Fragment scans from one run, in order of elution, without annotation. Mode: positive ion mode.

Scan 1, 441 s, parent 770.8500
90.977:39 158.964:55 226.952:100 294.941:3 362.924:17 430.917:4

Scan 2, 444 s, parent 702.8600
59.050:2 87.044:6 90.977:46 158.964:48 174.871:1 183.155:1 189.176:1 193.989:1 226.952:100 227.956:2 294.942:1 362.928:10 546.851:2 588.311:1

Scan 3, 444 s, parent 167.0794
59.061:2 69.045:1 83.060:2 84.044:2 86.060:1 87.044:69 88.048:4 107.049:1 109.076:4 124.087:100 125.071:11 125.082:19 125.091:8 126.078:1 148.087:2 149.081:1 150.066:1 167.079:38

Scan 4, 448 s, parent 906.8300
51.999:5 62.034:5 90.977:40 103.938:5 158.964:58 226.952:100 362.926:8 430.916:7 493.235:7

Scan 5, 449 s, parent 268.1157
57.034:1 73.029:3 83.085:1 86.060:2 87.044:53 90.977:63 98.984:5 101.060:61 102.063:3 132.988:2 158.964:14 172.097:72 173.101:6 186.113:100 187.116:12 194.079:2 208.094:6 268.116:19

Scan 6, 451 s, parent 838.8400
59.050:13 90.977:40 96.086:3 158.964:53 159.967:3 207.219:3 226.952:100 362.927:12 363.931:3 430.911:5 458.168:4

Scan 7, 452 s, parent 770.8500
73.934:3 90.977:35 145.008:2 158.964:47 181.075:3 226.952:100 294.936:4 318.078:3 353.196:3 362.926:20 430.915:4

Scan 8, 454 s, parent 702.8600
90.977:47 158.964:55 226.952:100 227.955:3 278.964:2 294.939:2 362.927:11 430.912:2 607.327:2

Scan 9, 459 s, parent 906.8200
90.977:37 96.132:3 158.965:44 168.070:3 226.952:100 294.938:6 322.753:4 362.925:21 370.297:4 385.825:4 417.847:4 430.913:8

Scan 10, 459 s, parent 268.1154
73.029:3 83.086:1 86.060:3 87.044:50 88.048:1 90.977:61 98.984:5 101.060:58 102.063:3 132.987:1 158.964:19 172.097:72 173.101:8 186.113:100 187.116:10 194.079:5 208.095:6 268.116:22

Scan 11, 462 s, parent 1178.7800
90.977:35 158.964:43 226.952:100 227.955:3 294.938:4 362.927:13 430.914:8 498.903:3

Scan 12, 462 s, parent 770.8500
90.977:54 158.964:58 159.968:1 226.952:100 227.955:3 294.938:4 362.927:16 430.914:6

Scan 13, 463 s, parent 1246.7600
90.977:29 158.964:39 226.952:100 227.955:4 294.936:1 362.927:12 430.913:9 498.901:3 566.888:3

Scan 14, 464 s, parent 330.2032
59.061:5 83.061:12 87.044:4 124.087:93 125.071:7 125.091:5 148.087:18 165.114:76 166.098:26 189.113:4 207.124:100 208.127:13 226.878:5 230.140:10 244.889:4 266.873:9 284.883:7 330.207:4

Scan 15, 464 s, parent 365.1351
51.970:2 80.948:54 82.945:15 90.977:50 91.980:2 158.964:9 159.967:2 184.890:2 206.872:2 250.861:4 296.866:3 317.838:2 365.137:100

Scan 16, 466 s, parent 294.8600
80.948:48 90.977:65 169.882:27 172.097:24 186.883:23 203.885:12 204.895:29 206.891:22 209.891:12 213.113:53 230.874:100 232.871:50 248.882:45 250.883:11 270.868:52 272.864:32 288.878:44 290.876:23

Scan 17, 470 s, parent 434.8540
58.909:4 90.977:100 128.031:4 220.935:63 273.194:6 288.921:20 292.990:5 390.724:6 396.344:5

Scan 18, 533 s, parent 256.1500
53.042:4 57.070:7 59.928:4 71.086:4 84.960:17 85.065:7 95.049:5 95.085:5 97.065:5 109.011:4 109.064:5 140.068:100 158.929:14 176.938:8 204.934:16 213.923:7 232.928:48 250.938:24

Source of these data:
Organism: Homo sapiens
MS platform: Q Exactive
Study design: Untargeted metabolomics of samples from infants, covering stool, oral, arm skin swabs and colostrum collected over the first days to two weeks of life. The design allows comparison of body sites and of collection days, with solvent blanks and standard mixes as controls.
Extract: ethanol-water (9:1)
Method: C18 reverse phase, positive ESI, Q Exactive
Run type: standard
Repository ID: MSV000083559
